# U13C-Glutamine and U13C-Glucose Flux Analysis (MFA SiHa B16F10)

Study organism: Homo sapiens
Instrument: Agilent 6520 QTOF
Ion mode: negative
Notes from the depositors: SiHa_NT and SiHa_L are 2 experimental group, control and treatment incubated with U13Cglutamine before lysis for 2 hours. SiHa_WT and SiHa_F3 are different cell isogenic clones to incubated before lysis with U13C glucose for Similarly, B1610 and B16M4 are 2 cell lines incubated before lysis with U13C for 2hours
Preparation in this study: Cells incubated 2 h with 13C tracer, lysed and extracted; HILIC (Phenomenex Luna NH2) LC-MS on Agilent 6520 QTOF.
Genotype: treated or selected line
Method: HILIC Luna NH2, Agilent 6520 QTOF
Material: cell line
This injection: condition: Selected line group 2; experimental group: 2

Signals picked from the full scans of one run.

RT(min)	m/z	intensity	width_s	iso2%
22.70	340.893	1.9e3	13	-
22.70	310.090	1.1e3	39	-
22.72	177.039	1.5e3	57	-
22.72	212.912	1.4e3	68	-
22.72	276.924	1.4e3	8	-
22.72	350.857	1.1e3	8	-
22.72	665.791	9.9e2	19	-
22.74	174.058	2.1e3	69	-
22.74	605.812	1.4e3	137	-
22.74	361.900	1.2e3	34	-
22.74	881.748	1.1e3	208	-
22.74	355.855	1.1e3	95	-
22.75	313.899	1.1e3	54	-
22.77	595.812	2.6e3	60	-
22.77	680.797	1.0e3	25	-
22.77	555.808	1.0e3	8	-
22.79	276.880	2.6e3	156	-
22.79	254.955	1.3e3	22	-
22.79	672.763	1.0e3	12	-
22.80	759.769	2.9e3	379	-
22.80	623.823	2.9e3	280	-
22.80	421.865	1.2e3	127	-
22.80	498.847	1.0e3	79	-
22.82	382.904	1.8e3	228	-
22.84	285.047	2.2e3	72	-
22.84	270.932	1.7e3	9	-
22.84	703.791	1.0e3	12	-
22.85	778.775	1.8e3	250	-
22.85	865.739	1.6e3	104	-
22.85	736.769	1.2e3	150	-
22.85	563.837	1.0e3	12	-
22.87	777.774	1.3e3	72	-
22.87	806.767	1.2e3	66	-
22.89	562.843	2.2e3	38	-
22.89	804.770	2.0e3	348	-
22.90	332.887	2.0e3	8	-
22.90	866.739	1.1e3	287	-
22.92	516.829	1.9e3	27	-
22.92	408.829	1.7e3	44	-
22.92	483.880	1.5e3	105	-
22.92	727.793	1.3e3	99	-
22.92	196.995	1.1e3	9	-
22.92	820.738	1.0e3	41	-
22.95	330.897	1.4e3	15	-
22.95	176.977	1.1e3	8	-
22.95	361.899	1.1e3	34	-
22.97	434.971	1.7e3	114	-
22.97	443.870	1.4e3	86	-
22.99	812.751	1.3e3	88	-
23.00	725.794	1.4e3	80	-
23.00	613.786	1.3e3	129	-
23.00	286.910	1.1e3	30	-
23.00	512.802	1.0e3	15	-
23.02	197.903	1.0e3	30	-
23.04	276.928	2.1e3	95	-
23.04	340.895	2.0e3	16	-
23.04	967.000	1.5e3	294	-
23.05	348.859	1.6e3	32	-
23.05	691.975	1.5e3	9	-
23.05	120.037	1.4e3	21	-
23.07	863.743	1.7e3	262	-
23.07	550.768	1.5e3	57	-
23.07	741.760	1.4e3	131	-
23.07	193.056	1.4e3	64	-
23.07	285.096	1.3e3	52	-
23.07	538.808	1.1e3	24	-
23.09	576.821	1.7e3	181	-
23.09	350.912	1.6e3	42	-
23.09	685.786	1.3e3	170	-
23.09	350.858	1.3e3	41	-
23.09	296.882	1.0e3	41	-
23.09	943.717	1.0e3	321	-
23.10	882.747	1.4e3	313	-
23.10	555.813	1.1e3	72	-
23.12	254.906	2.9e3	186	-
23.12	176.931	2.5e3	36	-
23.12	309.086	1.1e3	40	-
23.14	761.767	2.6e3	385	-
23.14	763.764	1.1e3	56	-
23.15	362.896	2.0e3	229	-
23.15	193.052	1.2e3	18	-
23.19	381.906	2.4e3	291	-
23.19	330.899	1.5e3	16	-
23.19	512.795	1.3e3	12	-
23.20	658.791	3.0e3	383	-
23.20	253.021	2.5e3	135	-
23.22	551.816	1.6e3	52	-
23.24	314.880	2.5e3	43	-
23.24	313.900	1.2e3	39	-
23.24	806.767	1.1e3	121	-
23.24	356.850	1.0e3	62	-
23.25	522.842	1.2e3	73	-
23.25	563.839	1.2e3	14	-
23.27	319.888	2.4e3	356	-
23.27	664.781	1.9e3	45	-
23.27	392.851	1.8e3	99	-
23.27	340.897	1.8e3	5	-
23.27	345.014	1.2e3	63	-
23.27	593.780	1.0e3	33	-
23.29	701.799	2.4e3	301	-
23.30	168.963	2.1e3	135	-
23.30	698.774	1.5e3	53	-
23.32	150.939	1.2e3	15	-
23.34	762.766	2.0e3	375	-
23.34	484.876	1.8e3	13	-
23.34	320.886	1.7e3	32	-
23.34	408.828	1.7e3	40	-
23.34	758.769	1.1e3	197	-
23.35	270.932	1.3e3	52	-
23.35	728.784	1.0e3	43	-
23.37	743.759	1.4e3	360	-
23.39	597.821	2.4e3	303	-
23.42	864.741	2.1e3	362	-
23.42	308.082	1.7e3	102	-
23.42	330.895	1.5e3	5	-
23.44	438.882	1.7e3	47	-
23.44	176.979	1.3e3	8	-
23.47	698.763	1.4e3	12	-
23.47	272.935	1.1e3	10	-
23.49	595.807	2.3e3	19	-
23.49	434.833	1.2e3	31	-
23.50	787.762	1.2e3	161	-
23.52	313.897	1.2e3	7	-
23.52	286.912	1.2e3	55	-
23.52	744.761	1.0e3	126	-
23.52	498.843	1.0e3	5	-
23.54	150.936	1.2e3	25	-
23.54	620.815	1.1e3	17	-
23.54	193.055	1.1e3	27	-
23.55	516.830	1.9e3	21	-
23.55	198.954	1.6e3	78	-
23.55	803.773	1.4e3	195	-
23.55	496.825	1.1e3	35	-
23.57	837.753	1.1e3	12	-
23.57	355.852	1.0e3	17	-
23.57	157.946	9.9e2	19	-
23.59	195.030	1.2e3	19	-
23.59	418.869	1.1e3	8	-
23.59	606.804	1.0e3	61	-
23.60	312.985	2.6e3	119	-
23.60	276.881	2.4e3	11	-
23.60	168.965	1.6e3	8	-
23.60	556.809	1.2e3	132	-
23.62	355.856	1.2e3	67	-
23.64	358.880	2.0e3	85	-
23.64	866.735	1.0e3	8	-
23.65	215.914	1.2e3	34	-
23.65	641.783	1.2e3	277	-
23.67	400.861	2.1e3	99	-
23.67	176.937	1.9e3	12	-
23.69	595.802	2.3e3	21	-
23.69	498.843	1.1e3	8	-
23.69	361.902	1.0e3	16	-
23.70	779.775	1.1e3	197	-
23.75	332.884	2.1e3	130	-
23.75	726.791	1.9e3	339	-
23.75	254.957	1.3e3	19	-
23.77	330.901	1.3e3	9	-
23.79	276.879	2.8e3	74	-
23.79	581.814	2.3e3	393	-
23.79	516.819	1.8e3	11	-
23.82	595.808	2.5e3	31	-
23.82	314.885	2.3e3	10	-
23.82	348.860	1.5e3	38	-
23.82	264.008	1.4e3	22	-
23.82	176.977	1.1e3	35	-
23.82	620.823	1.1e3	9	-
23.85	174.056	2.2e3	25	-
23.85	516.800	2.1e3	9	-
23.85	516.850	1.9e3	9	-
23.85	664.781	1.7e3	142	-
23.85	177.041	1.5e3	50	-
23.85	196.992	1.1e3	22	-
23.87	176.934	2.1e3	8	-
23.87	345.015	1.5e3	11	-
23.87	504.837	1.1e3	11	-
23.92	350.907	1.3e3	9	-
23.94	194.905	3.1e3	7	-
23.94	320.886	1.9e3	203	-
23.94	576.821	1.4e3	116	-
23.95	551.817	1.6e3	19	-
23.97	663.783	1.1e3	329	-
23.97	350.857	1.0e3	43	-
23.99	312.986	2.2e3	11	-
23.99	680.793	1.2e3	148	-
23.99	620.816	1.1e3	22	-
24.00	408.829	1.5e3	14	-
24.02	438.881	1.4e3	53	-
24.02	235.921	1.4e3	46	-
24.02	296.884	1.2e3	9	-
24.04	307.078	1.1e3	29	-
24.04	522.842	1.1e3	45	-
24.05	270.881	3.2e3	126	-
24.05	157.124	1.0e3	46	-
24.07	253.020	2.7e3	36	-
24.07	452.821	1.9e3	171	-
24.07	516.827	1.8e3	6	-
24.07	556.806	1.0e3	16	-
24.07	498.847	1.0e3	59	-
24.09	545.845	1.3e3	74	-
